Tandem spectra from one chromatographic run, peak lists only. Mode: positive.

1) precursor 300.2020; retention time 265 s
- 116.0485, 5
- 130.0635, 10
- 140.0467, 8
- 146.0613, 6
- 155.0781, 7
- 158.0569, 11
- 159.0677, 53
- 160.0753, 10
- 161.0802, 5
- 162.0524, 24
- 163.0519, 6
- 168.0793, 9
- 172.0784, 49
- 173.0697, 9
- 174.0578, 8
- 175.0658, 7
- 176.0727, 7
- 178.0481, 7
- 184.0756, 12
- 186.0664, 13
- 187.0904, 5
- 188.0681, 10
- 189.0747, 7
- 197.0807, 6
- 198.0941, 6
- 211.1017, 5
- 212.1076, 7
- 214.1315, 5
- 215.1214, 5
- 215.9823, 6
- 216.1070, 12
- 219.9912, 5
- 240.1430, 5
- 289.1373, 6
- 298.2169, 100
- 300.1992, 29

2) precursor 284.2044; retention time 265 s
- 116.0485, 4
- 130.0689, 8
- 132.0492, 8
- 146.0623, 14
- 156.0812, 11
- 158.0604, 34
- 159.0689, 67
- 160.0767, 25
- 161.0778, 4
- 162.0544, 24
- 170.0533, 8
- 171.0679, 9
- 172.0764, 24
- 173.0823, 9
- 174.0552, 17
- 175.0658, 35
- 176.0700, 18
- 183.0685, 56
- 184.0766, 100
- 185.0842, 20
- 186.0601, 33
- 188.0719, 18
- 196.0722, 14
- 197.0816, 6
- 198.0907, 94
- 199.0965, 17
- 200.0781, 6
- 211.1046, 5
- 212.1078, 21
- 213.1064, 6
- 224.1038, 7
- 226.1257, 18
- 240.1402, 9
- 268.1673, 14

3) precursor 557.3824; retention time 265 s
- 185.0818, 4
- 243.7730, 4
- 270.1854, 91
- 271.1851, 25
- 272.2023, 100
- 273.2034, 10
- 286.1844, 26
- 287.1877, 11
- 288.1991, 43
- 352.0721, 4

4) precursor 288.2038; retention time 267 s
- 146.0613, 7
- 158.0601, 18
- 159.0688, 100
- 160.0747, 11
- 162.0554, 30
- 172.0760, 34
- 173.0821, 8
- 175.0627, 13
- 176.0704, 7
- 183.0695, 5
- 184.0759, 15
- 185.0826, 5
- 186.0911, 33
- 187.0927, 4
- 188.0700, 5
- 198.0917, 17
- 199.0961, 4
- 200.1041, 5
- 214.1235, 5
- 270.1852, 5
- 286.1818, 30

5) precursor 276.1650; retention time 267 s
- 146.0593, 11
- 147.0711, 16
- 159.0671, 9
- 160.0743, 5
- 162.0578, 6
- 172.0774, 5
- 173.0770, 6
- 175.0628, 100
- 176.0679, 12
- 188.0719, 15
- 189.0780, 11
- 202.0826, 8
- 203.0903, 5
- 230.1211, 5
- 258.1502, 6
- 273.2029, 32
- 274.1852, 95
- 276.1638, 17

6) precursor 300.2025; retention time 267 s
- 128.0505, 6
- 132.0408, 6
- 146.0640, 7
- 147.0720, 5
- 158.0599, 15
- 159.0648, 16
- 160.0690, 7
- 162.0604, 5
- 172.0736, 41
- 173.0835, 26
- 174.0563, 4
- 175.0777, 4
- 178.0534, 6
- 183.0702, 7
- 184.0772, 21
- 185.0904, 6
- 186.0629, 6
- 188.0680, 6
- 189.0570, 5
- 196.0797, 4
- 198.0981, 4
- 201.0735, 4
- 202.0887, 5
- 204.0217, 4
- 210.0980, 5
- 211.1015, 8
- 212.1049, 9
- 216.0946, 9
- 226.1215, 14
- 235.0841, 5
- 240.1441, 5
- 258.1912, 4
- 284.1833, 6
- 298.2183, 100

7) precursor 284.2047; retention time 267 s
- 130.0656, 6
- 132.0443, 4
- 144.0499, 5
- 145.0503, 5
- 146.0609, 15
- 156.0824, 16
- 158.0629, 22
- 159.0698, 59
- 160.0795, 17
- 162.0557, 27
- 163.0540, 5
- 171.0936, 4
- 172.0740, 29
- 173.0816, 5
- 174.0570, 18
- 175.0624, 34
- 176.0723, 10
- 183.0673, 18
- 184.0753, 87
- 185.0846, 31
- 186.0592, 36
- 187.0641, 4
- 188.0702, 18
- 196.0776, 10
- 198.0913, 100
- 199.1026, 12
- 202.0836, 6
- 212.1085, 33
- 226.1242, 9
- 227.1290, 4
- 240.1433, 17
- 254.1592, 5
- 268.1757, 6

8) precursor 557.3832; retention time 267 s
- 159.0660, 7
- 270.1871, 100
- 271.1883, 17
- 272.2033, 61
- 273.2035, 11
- 286.1794, 29
- 287.1807, 11
- 288.1971, 72
- 289.1940, 8
- 334.7686, 4

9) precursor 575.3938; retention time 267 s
- 286.1821, 27
- 287.1835, 4
- 288.1982, 100
- 289.2025, 17

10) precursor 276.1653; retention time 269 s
- 146.0596, 11
- 147.0667, 10
- 148.0706, 5
- 160.0764, 4
- 173.0815, 5
- 175.0636, 78
- 176.0674, 19
- 188.0698, 16
- 202.0861, 12
- 273.2052, 22
- 274.1831, 100
- 276.1622, 24

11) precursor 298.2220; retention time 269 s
- 130.0632, 8
- 131.0755, 8
- 146.9945, 11
- 156.0873, 9
- 159.0690, 91
- 160.0734, 23
- 162.0567, 8
- 172.0762, 100
- 173.0783, 27
- 174.0643, 11
- 175.0749, 8
- 176.0715, 6
- 183.0708, 8
- 184.0731, 32
- 185.0863, 10
- 186.0920, 23
- 188.0711, 10
- 193.0830, 7
- 198.0902, 45
- 199.1077, 8
- 200.0779, 6
- 202.0844, 9
- 210.0929, 15
- 211.1011, 18
- 212.0998, 11
- 221.8096, 6
- 224.1128, 18
- 226.1211, 7
- 229.1021, 6
- 240.1337, 10
- 240.2424, 7
- 256.1974, 6
- 283.1633, 9
- 296.1993, 33

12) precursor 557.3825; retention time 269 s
- 185.0867, 5
- 270.1849, 100
- 271.1832, 21
- 272.2018, 85
- 273.2039, 21
- 286.1802, 67
- 287.1949, 14
- 288.1938, 75
- 289.2055, 5
- 527.1859, 5

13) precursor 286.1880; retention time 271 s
- 144.0452, 4
- 145.0543, 4
- 146.0614, 14
- 156.0824, 6
- 158.0612, 26
- 159.0686, 100
- 160.0735, 11
- 162.0553, 30
- 170.0656, 4
- 172.0768, 38
- 173.0832, 8
- 174.0554, 10
- 175.0630, 24
- 176.0691, 11
- 183.0685, 26
- 184.0766, 91
- 185.0827, 20
- 186.0864, 29
- 188.0723, 9
- 198.0919, 91
- 199.0959, 18
- 200.1032, 7
- 202.0853, 5
- 212.1064, 11
- 226.1223, 9
- 240.1366, 17
- 268.1716, 5
- 284.2012, 4

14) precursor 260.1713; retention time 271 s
- 129.0619, 5
- 146.0587, 18
- 147.0673, 23
- 148.0712, 11
- 159.0698, 5
- 172.0722, 6
- 175.0628, 100
- 176.0680, 11
- 186.0553, 39
- 188.0679, 28
- 189.0786, 7
- 202.0875, 5
- 258.1500, 23

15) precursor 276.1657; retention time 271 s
- 146.0607, 7
- 147.0671, 14
- 159.0687, 4
- 172.0783, 5
- 175.0626, 67
- 176.0688, 11
- 188.0708, 19
- 189.0800, 7
- 202.0842, 12
- 273.2060, 11
- 274.1820, 100
- 276.1678, 16

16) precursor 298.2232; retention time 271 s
- 116.0481, 5
- 143.0721, 5
- 145.0511, 7
- 146.0608, 6
- 148.0783, 4
- 158.0584, 10
- 159.0689, 93
- 160.0731, 22
- 162.0519, 6
- 165.0024, 6
- 168.0788, 7
- 172.0754, 100
- 173.0844, 27
- 175.0609, 8
- 176.0708, 6
- 177.0431, 6
- 183.0727, 8
- 184.0731, 9
- 185.0865, 13
- 186.0945, 12
- 188.0726, 6
- 196.0792, 12
- 197.0801, 5
- 198.0886, 11
- 202.1048, 5
- 210.0980, 9
- 211.0948, 10
- 212.1206, 5
- 224.1120, 5
- 226.1306, 15
- 228.1479, 5
- 240.1633, 6
- 242.1628, 5
- 296.2045, 61

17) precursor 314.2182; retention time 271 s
- 116.0535, 9
- 130.0631, 9
- 141.9763, 11
- 144.0636, 10
- 146.0585, 10
- 155.1411, 12
- 158.0602, 13
- 159.0700, 58
- 160.0734, 23
- 162.0571, 18
- 163.0596, 10
- 172.0751, 39
- 173.0797, 12
- 174.0595, 13
- 175.0653, 41
- 176.0714, 9
- 183.0750, 9
- 184.0773, 100
- 185.0765, 14
- 186.0925, 9
- 188.0706, 35
- 189.0741, 14
- 196.0766, 28
- 198.0926, 32
- 199.1031, 24
- 200.0685, 11
- 202.0867, 12
- 203.0573, 13
- 210.0925, 13
- 212.1024, 10
- 216.0941, 9
- 227.0901, 12
- 245.1053, 15
- 256.2789, 10
- 296.1980, 9
- 312.1909, 18

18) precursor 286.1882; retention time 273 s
- 130.0650, 6
- 144.0450, 5
- 146.0593, 17
- 156.0804, 10
- 158.0605, 23
- 159.0680, 100
- 160.0731, 11
- 162.0562, 29
- 170.0929, 4
- 171.0667, 6
- 172.0754, 51
- 173.0804, 7
- 174.0572, 8
- 175.0623, 42
- 176.0695, 13
- 183.0690, 28
- 184.0759, 100
- 185.0821, 27
- 186.0811, 38
- 188.0707, 14
- 196.0767, 4
- 198.0921, 99
- 199.0974, 19
- 200.1017, 6
- 212.1068, 17
- 214.1176, 6
- 226.1251, 13
- 240.1373, 10
- 242.1560, 4
- 268.1700, 8
- 284.2007, 26

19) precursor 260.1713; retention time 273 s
- 146.0600, 13
- 147.0685, 10
- 159.0654, 5
- 174.0557, 5
- 175.0637, 100
- 176.0684, 13
- 186.0538, 23
- 188.0712, 19
- 189.0764, 9
- 258.1466, 12

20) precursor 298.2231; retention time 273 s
- 87.0290, 5
- 130.0630, 5
- 145.0534, 10
- 159.0686, 100
- 160.0731, 15
- 168.0786, 5
- 172.0761, 98
- 173.0809, 31
- 174.0636, 4
- 183.0704, 11
- 184.0765, 23
- 186.0924, 17
- 197.0889, 5
- 198.0880, 14
- 199.0982, 12
- 200.1053, 6
- 210.0898, 9
- 211.0925, 8
- 212.1101, 6
- 216.1033, 5
- 226.1243, 4
- 228.1381, 12
- 232.7632, 4
- 296.1993, 33

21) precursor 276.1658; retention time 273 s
- 146.0615, 12
- 147.0682, 8
- 159.0682, 6
- 160.0697, 13
- 175.0633, 43
- 176.0679, 12
- 188.0720, 14
- 202.0843, 7
- 273.2021, 38
- 274.1849, 100
- 276.1654, 7

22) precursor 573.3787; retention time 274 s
- 70.0684, 6
- 159.0615, 6
- 159.9974, 9
- 173.0733, 8
- 198.0834, 6
- 199.0894, 9
- 235.9344, 7
- 260.1709, 6
- 263.1093, 7
- 264.9528, 8
- 272.2042, 27
- 273.1984, 9
- 284.1995, 12
- 286.1810, 87
- 287.1799, 18
- 288.1959, 100
- 289.2063, 4
- 293.0076, 6
- 298.2127, 16
- 299.2242, 17
- 300.1931, 13
- 301.2035, 10
- 314.2175, 5
- 314.6583, 8
- 351.8556, 9
- 364.7285, 7
- 401.9060, 10
- 409.1840, 15
- 418.1811, 7
- 430.1927, 9
- 452.7710, 7

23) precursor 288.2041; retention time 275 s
- 146.0583, 10
- 147.0666, 5
- 156.0816, 4
- 158.0600, 13
- 159.0686, 100
- 160.0714, 19
- 162.0554, 30
- 172.0742, 30
- 173.0829, 6
- 174.0596, 4
- 175.0622, 47
- 176.0685, 10
- 183.0676, 7
- 184.0756, 22
- 185.0836, 8
- 186.0884, 26
- 187.0848, 4
- 188.0683, 18
- 189.0731, 4
- 198.0915, 25
- 199.0987, 4
- 200.1003, 5
- 212.1054, 7
- 214.1201, 5
- 240.1356, 4
- 270.1899, 5
- 286.1812, 48

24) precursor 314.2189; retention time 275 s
- 95.0420, 14
- 130.0660, 16
- 131.0680, 13
- 132.0470, 13
- 158.0587, 42
- 158.9954, 16
- 159.0689, 84
- 160.0769, 36
- 162.0577, 42
- 171.0999, 13
- 172.0725, 77
- 173.0816, 18
- 174.0598, 21
- 175.0641, 32
- 176.0699, 25
- 183.0722, 25
- 184.0759, 100
- 185.0812, 47
- 186.0812, 13
- 188.0676, 26
- 195.0717, 14
- 196.0760, 26
- 197.0799, 20
- 198.0868, 19
- 201.0749, 13
- 210.0895, 35
- 211.1008, 20
- 212.1015, 43
- 216.1104, 24
- 224.1055, 18
- 230.1191, 16
- 250.9193, 14
- 251.9705, 13
- 284.1841, 24
- 284.2561, 17
- 296.1999, 21

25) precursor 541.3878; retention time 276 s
- 270.1848, 100
- 271.1870, 19
- 272.1991, 81
- 273.2039, 15

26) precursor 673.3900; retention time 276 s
- 129.0618, 18
- 164.0865, 17
- 211.1193, 11
- 213.0129, 8
- 221.0410, 9
- 226.9842, 13
- 246.0363, 10
- 289.1145, 9
- 313.1336, 15
- 314.2061, 9
- 315.1036, 49
- 316.1137, 11
- 321.1474, 15
- 323.1265, 12
- 339.2810, 9
- 359.2228, 9
- 381.2600, 100
- 382.2609, 36
- 399.1691, 12
- 415.1884, 12
- 454.1553, 13
- 466.2013, 9
- 503.2445, 40
- 504.2789, 11
- 506.2782, 9
- 527.3162, 41
- 528.3095, 20
- 537.2134, 12
- 538.2184, 8
- 556.1096, 8
- 567.3338, 16
- 582.9098, 15

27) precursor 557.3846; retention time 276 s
- 270.1866, 100
- 271.1885, 14
- 272.1997, 71
- 273.2017, 19
- 284.2043, 6
- 286.1798, 11
- 288.1952, 54
- 289.1963, 9

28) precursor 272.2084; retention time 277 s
- 159.0695, 100
- 160.0734, 14
- 168.0819, 8
- 172.0770, 73
- 173.0828, 11
- 184.0768, 60
- 185.0825, 27
- 186.0902, 13
- 198.0910, 6
- 270.1866, 57

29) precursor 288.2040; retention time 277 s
- 146.0617, 7
- 147.0683, 5
- 158.0601, 14
- 159.0689, 100
- 160.0720, 13
- 162.0558, 27
- 172.0761, 42
- 173.0817, 5
- 175.0631, 32
- 176.0691, 8
- 184.0782, 5
- 186.0902, 27
- 187.0930, 4
- 188.0713, 10
- 198.0913, 5
- 200.1074, 5
- 214.1233, 4
- 270.1841, 7
- 286.1842, 14

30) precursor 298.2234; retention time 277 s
- 158.0585, 6
- 159.0681, 83
- 160.0741, 8
- 162.0537, 6
- 172.0764, 100
- 173.0812, 34
- 183.0704, 7
- 184.0755, 12
- 186.0897, 7
- 198.0897, 15
- 210.0952, 4
- 296.2012, 21

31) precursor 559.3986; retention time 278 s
- 270.1826, 38
- 271.1873, 8
- 272.2010, 100
- 273.2025, 18
- 286.1908, 6
- 288.1962, 65
- 289.1986, 6

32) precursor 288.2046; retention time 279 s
- 146.0601, 6
- 147.0685, 4
- 158.0613, 11
- 159.0696, 100
- 160.0723, 13
- 162.0553, 29
- 172.0767, 25
- 173.0813, 6
- 175.0643, 32
- 176.0682, 7
- 186.0908, 29
- 188.0718, 8
- 270.1864, 6
- 286.1833, 10

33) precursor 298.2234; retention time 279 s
- 159.0692, 33
- 160.0747, 4
- 172.0767, 46
- 173.0817, 10
- 184.0776, 6
- 198.0902, 5
- 200.1050, 2
- 210.0943, 2
- 296.2036, 6
- 298.2191, 100

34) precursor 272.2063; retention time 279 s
- 146.0549, 2
- 159.0694, 35
- 160.0730, 4
- 168.0831, 2
- 169.0808, 2
- 172.0785, 26
- 173.0804, 3
- 175.0656, 8
- 184.0774, 24
- 185.0843, 12
- 186.0875, 11
- 187.0966, 3
- 188.0735, 6
- 198.0966, 2
- 199.0994, 2
- 202.0944, 2
- 270.1854, 35
- 272.2024, 100

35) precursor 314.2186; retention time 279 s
- 130.0636, 5
- 146.0583, 7
- 147.0618, 4
- 158.0643, 19
- 159.0683, 92
- 160.0770, 33
- 162.0548, 27
- 172.0761, 100
- 173.0809, 9
- 174.0572, 17
- 175.0648, 19
- 176.0676, 19
- 183.0711, 14
- 184.0751, 28
- 185.0837, 23
- 186.0892, 12
- 188.0722, 26
- 196.0749, 18
- 197.0799, 8
- 198.0908, 18
- 199.1028, 5
- 200.1063, 11
- 202.0902, 4
- 210.0932, 10
- 211.0959, 5
- 212.1112, 16
- 213.1134, 6
- 216.1019, 10
- 226.1284, 11
- 230.1169, 7
- 245.1051, 6
- 296.2044, 18
- 312.2031, 7

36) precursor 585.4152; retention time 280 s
- 288.1993, 52
- 289.2054, 9
- 296.2039, 10
- 297.2076, 9
- 298.2170, 100
- 299.2198, 22
- 314.2152, 5
- 320.1902, 4

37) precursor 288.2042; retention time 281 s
- 130.0673, 4
- 146.0615, 10
- 147.0677, 8
- 158.0606, 9
- 159.0692, 100
- 160.0741, 11
- 162.0556, 25
- 172.0759, 25
- 173.0818, 4
- 175.0644, 55
- 176.0694, 10
- 186.0868, 26
- 187.0919, 5
- 188.0708, 15
- 189.0782, 5
- 200.1052, 5
- 214.1216, 5
- 270.1844, 7
- 286.1837, 16

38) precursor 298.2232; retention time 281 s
- 145.0507, 4
- 158.0614, 6
- 159.0690, 61
- 160.0752, 16
- 172.0767, 100
- 173.0814, 18
- 184.0775, 10
- 186.0907, 5
- 198.0900, 7
- 210.0942, 7
- 296.2003, 13

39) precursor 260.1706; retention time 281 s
- 104.0509, 5
- 131.0466, 4
- 134.0552, 4
- 146.0593, 17
- 147.0676, 31
- 148.0737, 6
- 158.0540, 5
- 159.0699, 4
- 172.0774, 7
- 175.0630, 100
- 176.0679, 20
- 177.0798, 5
- 186.0573, 41
- 187.0572, 7
- 188.0725, 45
- 189.0772, 7
- 201.1007, 4
- 216.9293, 6
- 258.1433, 11

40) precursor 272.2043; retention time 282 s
- 130.0724, 5
- 146.0558, 8
- 147.0743, 11
- 155.0700, 4
- 158.0581, 7
- 159.0685, 79
- 160.0729, 8
- 168.0851, 7
- 172.0786, 46
- 173.0830, 19
- 175.0638, 27
- 176.0710, 5
- 178.0480, 4
- 183.0641, 7
- 184.0769, 100
- 185.0838, 44
- 187.0963, 6
- 188.0719, 7
- 198.0920, 11
- 200.0738, 6
- 201.0779, 5
- 270.1892, 91

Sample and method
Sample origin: Pseudomonas aeruginosa
Mass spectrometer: microTOF LC
Strain: PA14
Genotype: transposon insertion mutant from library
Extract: ethyl acetate/methanol
Data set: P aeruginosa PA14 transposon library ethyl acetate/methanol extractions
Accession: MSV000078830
